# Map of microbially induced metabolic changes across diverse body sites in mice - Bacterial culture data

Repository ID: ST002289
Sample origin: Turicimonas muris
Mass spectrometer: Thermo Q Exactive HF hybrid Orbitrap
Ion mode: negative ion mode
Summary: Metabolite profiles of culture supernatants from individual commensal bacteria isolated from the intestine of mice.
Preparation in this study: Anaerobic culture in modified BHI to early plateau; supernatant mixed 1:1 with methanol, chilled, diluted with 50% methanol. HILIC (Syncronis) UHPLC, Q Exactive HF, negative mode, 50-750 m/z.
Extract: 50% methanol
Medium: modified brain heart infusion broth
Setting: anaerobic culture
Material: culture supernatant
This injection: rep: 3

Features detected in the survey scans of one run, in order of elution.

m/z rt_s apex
295.090 193 3.3e4
139.001 193 1.6e4
84.990 194 8.1e4
184.934 194 6.6e4
117.055 194 6.5e4
124.001 194 6.1e4
169.025 194 3.2e4
181.939 194 2.8e4
191.007 194 2.3e4
151.996 194 1.7e4
74.962 194 1.6e4
136.051 194 1.5e4
146.923 194 1.3e4
192.928 194 1.1e4
139.944 194 1.1e5
111.019 194 1.0e5
135.894 194 7.7e4
132.900 194 3.7e4
100.926 194 3.1e4
133.014 194 1.1e4
140.944 194 1.1e4
110.035 195 3.6e4
251.921 195 2.7e4
311.048 195 2.2e4
185.948 195 1.2e4
312.835 196 1.1e5
68.014 196 1.1e5
117.919 196 1.1e5
100.914 196 4.2e4
214.107 196 3.8e4
245.848 196 2.2e4
295.735 196 2.1e4
333.092 196 2.0e4
128.928 196 1.7e4
232.824 196 1.5e4
202.856 196 1.4e4
363.103 196 1.3e4
299.729 196 1.3e4
244.847 196 8.8e4
201.858 196 6.6e4
236.816 196 3.9e4
100.952 196 3.6e4
102.937 196 3.1e4
297.732 196 3.0e4
235.819 196 2.7e4
198.863 196 2.6e4
194.905 196 2.5e4
246.846 196 2.5e4
182.988 196 1.9e4
144.955 196 1.5e4
199.850 196 1.3e4
100.952 197 2.8e4
129.936 197 1.3e4
144.066 197 1.3e4
333.081 198 8.2e4
173.925 198 4.5e4
146.927 198 2.4e4
144.890 198 1.8e4
474.171 198 1.6e4
372.092 198 1.4e4
469.155 198 1.4e4
500.782 198 1.4e4
212.910 198 1.2e4
315.118 199 2.5e4
212.092 199 1.1e5
130.087 199 4.5e4
293.074 199 3.3e4
252.084 199 3.2e4
263.102 199 2.2e4
250.107 199 1.5e4
398.014 199 1.4e4
332.085 199 1.1e4
309.108 200 2.9e4
100.952 200 2.9e4
337.100 200 1.6e4
193.815 201 2.6e4
261.063 202 1.9e4
219.076 202 1.3e4
279.058 202 2.8e4
310.103 202 2.2e4
182.006 202 1.8e4
243.043 202 1.3e4
144.955 202 1.3e4
318.069 202 1.1e4
218.102 203 8.9e4
139.944 203 7.4e4
115.944 203 1.9e4
118.926 203 1.2e4
115.897 204 2.0e4
325.139 205 1.1e4
244.849 206 2.5e4
73.029 206 1.3e4
90.027 207 2.0e4
250.071 207 1.9e4
281.074 207 1.6e4
121.981 207 2.9e4
109.999 207 2.7e4
222.810 207 1.2e4
115.943 208 2.1e4
329.134 209 4.6e4
212.055 209 3.2e4
100.952 209 2.7e4
380.712 209 1.6e4
226.801 209 1.2e4
224.802 210 3.4e4
157.025 210 2.4e4
158.045 210 2.0e4
249.807 210 1.4e4
289.742 210 1.3e4
287.745 210 1.3e4
226.829 210 5.4e4
266.063 211 3.2e4
198.076 211 2.5e4
144.045 211 2.3e4
116.071 211 1.8e4
351.079 211 1.3e4
240.134 213 8.2e4
59.996 213 2.1e4
103.040 213 5.7e4
160.061 213 3.7e4
98.949 213 2.5e4
59.996 213 1.8e4
100.926 214 3.0e4
96.960 215 4.7e4
124.954 215 3.4e4
274.118 215 1.5e4
129.019 216 5.1e4
318.108 216 2.8e4
243.080 216 2.0e4
346.103 216 1.5e4
174.076 217 3.0e4
272.103 217 3.0e4
115.897 217 1.5e4
238.020 217 1.4e4
85.999 218 1.1e5
102.019 218 5.1e4
173.045 219 1.9e4
311.085 219 1.2e4
145.931 219 1.2e4
107.025 220 3.1e4
241.079 220 1.8e4
373.171 220 1.6e4
257.030 220 1.4e4
267.059 221 8.7e4
379.134 221 5.6e4
93.009 221 3.6e4
258.108 221 3.0e4
174.040 221 2.7e4
399.150 221 2.7e4
306.069 221 2.7e4
155.082 221 2.3e4
59.013 221 1.5e4
200.069 221 1.5e4
94.004 221 8.4e4
298.996 221 2.4e4
250.950 222 5.5e4
221.053 222 2.2e4
284.087 222 1.9e4
138.055 222 1.4e4
235.048 222 1.1e4
236.092 223 6.7e4
152.022 223 4.0e4
236.041 223 3.7e4
224.055 223 2.1e4
155.034 224 5.6e4
93.009 224 4.0e4
173.007 224 1.6e4
231.043 224 1.4e4
196.072 224 1.2e4
306.093 224 4.9e4
119.036 224 2.2e4
296.955 224 2.0e4
222.810 225 5.2e4
224.936 225 1.2e4
169.007 226 1.0e5
116.035 226 7.1e4
219.012 226 2.1e4
270.941 226 3.0e4
266.826 226 1.7e4
231.076 228 2.7e4
269.853 228 2.0e4
215.103 229 4.5e4
267.856 229 3.1e4
285.054 229 1.4e4
93.009 229 6.6e4
266.826 230 4.7e4
151.947 230 1.2e4
93.045 231 9.5e4
148.007 231 2.1e4
230.066 231 2.1e4
309.173 232 1.3e4
159.077 232 7.7e4
187.006 233 8.5e4
222.810 233 6.1e4
129.016 233 3.4e4
297.934 233 1.6e4
312.191 234 5.5e4
290.862 234 4.4e4
176.874 234 4.0e4
185.949 234 3.9e4
225.914 234 2.7e4
325.118 234 2.4e4
229.047 234 2.2e4
299.033 234 1.9e4
89.039 234 1.6e4
193.071 234 1.4e4
283.102 234 1.4e4
292.859 234 1.3e4
178.871 234 1.2e4
256.093 234 5.2e4
208.851 234 1.7e4
293.178 235 3.2e4
206.854 236 7.2e4
155.906 236 6.5e4
229.860 236 5.6e4
285.839 236 3.8e4
313.868 236 3.1e4
268.821 236 2.7e4
200.880 236 2.5e4
183.885 236 1.6e4
97.968 236 1.5e4
197.886 236 1.2e4
265.828 236 1.1e4
262.833 237 4.5e4
183.847 237 4.2e4
203.905 237 3.5e4
245.817 237 3.2e4
186.903 237 3.1e4
156.066 237 3.0e4
274.857 237 2.9e4
239.827 237 2.4e4
214.934 237 2.0e4
142.913 237 1.9e4
196.097 237 1.9e4
121.913 237 1.9e4
343.081 237 1.8e4
211.091 237 1.8e4
288.834 237 1.3e4
218.854 237 1.3e4
159.915 237 1.1e4
61.988 237 8.0e4
276.053 237 4.0e4
185.844 237 2.4e4
182.874 237 2.1e4
251.851 237 1.8e4
286.092 237 1.2e4
242.854 237 1.2e4
258.924 237 1.2e4
299.918 237 1.1e4
192.033 238 8.8e4
187.072 238 7.5e4
184.072 238 5.3e4
246.076 238 4.0e4
216.087 238 3.4e4
89.040 238 2.3e4
162.838 238 2.3e4
160.841 238 2.2e4
236.894 238 1.2e4
265.147 239 7.1e4
113.035 239 6.9e4
249.807 239 3.5e4
286.068 239 2.1e4
216.821 239 1.5e4
157.872 240 3.3e4
143.046 240 2.7e4
108.935 240 2.4e4
238.032 240 2.0e4
247.108 240 1.9e4
352.150 240 1.3e4
146.045 240 5.0e4
292.081 240 2.4e4
89.008 241 2.4e4
201.801 242 6.1e4
100.926 242 5.1e4
230.048 242 2.7e4
201.037 242 2.5e4
184.061 242 2.4e4
244.849 242 2.3e4
246.846 242 2.3e4
97.931 242 2.1e4
477.102 242 1.6e4
255.821 242 1.6e4
257.818 242 1.6e4
310.095 242 1.5e4
136.862 242 1.5e4
213.888 242 1.3e4
285.063 242 1.2e4
295.092 242 1.1e5
107.025 242 3.0e4
146.982 242 1.8e4
157.930 242 1.6e4
145.061 242 1.5e4
380.712 242 1.4e4
287.745 242 1.3e4
102.056 242 1.2e4
289.742 242 1.2e4
167.836 242 1.2e4
101.924 242 1.1e4
387.164 243 5.6e4
249.807 243 4.9e4
257.113 243 3.3e4
183.040 243 3.0e4
219.076 243 2.2e4
157.967 243 1.4e4
292.093 243 1.2e4
320.124 243 1.2e4
387.139 244 2.1e4
275.064 244 1.4e4
227.103 245 1.1e5
244.081 245 9.4e4
222.810 245 4.2e4
266.825 245 1.4e4
314.134 245 1.3e4
178.920 245 1.2e4
121.051 246 1.3e4
321.063 247 4.6e4
201.087 247 2.8e4
214.934 247 1.6e4
61.988 247 1.1e5
318.736 247 9.8e4
212.038 247 6.0e4
188.056 247 5.9e4
136.892 247 2.8e4
136.985 247 2.0e4
439.218 247 1.2e4
260.933 247 1.2e4
351.706 247 1.2e4
226.829 248 9.1e4
243.819 248 8.1e4
59.971 248 7.2e4
249.807 248 5.1e4
421.145 248 4.8e4
170.045 248 3.8e4
82.954 248 3.6e4
89.008 248 2.7e4
168.066 248 2.1e4
309.173 248 1.8e4
309.069 248 1.6e4
172.961 248 1.2e4
182.990 249 6.1e4
132.900 249 5.0e4
222.076 249 4.2e4
198.022 249 3.4e4
227.016 249 1.5e4
402.139 249 1.4e4
137.891 249 3.2e4
226.799 249 2.3e4
345.118 249 1.4e4
135.894 250 1.2e5
311.097 250 3.9e4
299.113 250 3.3e4
341.893 250 3.3e4
293.178 250 2.9e4
197.092 250 2.8e4
214.928 250 2.6e4
301.068 250 1.7e4
215.103 250 1.4e4
138.889 250 1.3e4
213.087 251 4.2e4
307.970 251 1.4e4
201.876 251 1.4e4
207.038 251 1.7e4
151.947 251 1.2e4
84.951 252 1.1e5
155.951 252 3.6e4
284.980 252 2.3e4
266.075 252 2.2e4
136.862 252 2.2e4
229.915 252 1.3e4
292.054 252 1.2e4
482.114 252 1.2e4
191.049 253 1.0e5
265.147 253 7.1e4
238.038 253 7.0e4
148.043 253 6.9e4
409.145 253 5.8e4
263.016 253 5.7e4
253.043 253 5.4e4
334.998 253 5.0e4
125.024 253 4.6e4
273.977 253 4.5e4
85.999 253 4.4e4
424.030 253 4.2e4
371.111 253 4.1e4
328.186 253 3.9e4
390.178 253 3.9e4
314.113 253 3.5e4
412.171 253 3.4e4
241.972 253 3.3e4
144.959 253 2.6e4
279.980 253 2.6e4
239.996 253 2.2e4
332.004 253 2.2e4
343.081 253 2.0e4
445.209 253 1.8e4
508.249 253 1.7e4
182.009 253 1.6e4
265.013 253 1.5e4
301.833 253 1.5e4
392.175 253 1.4e4
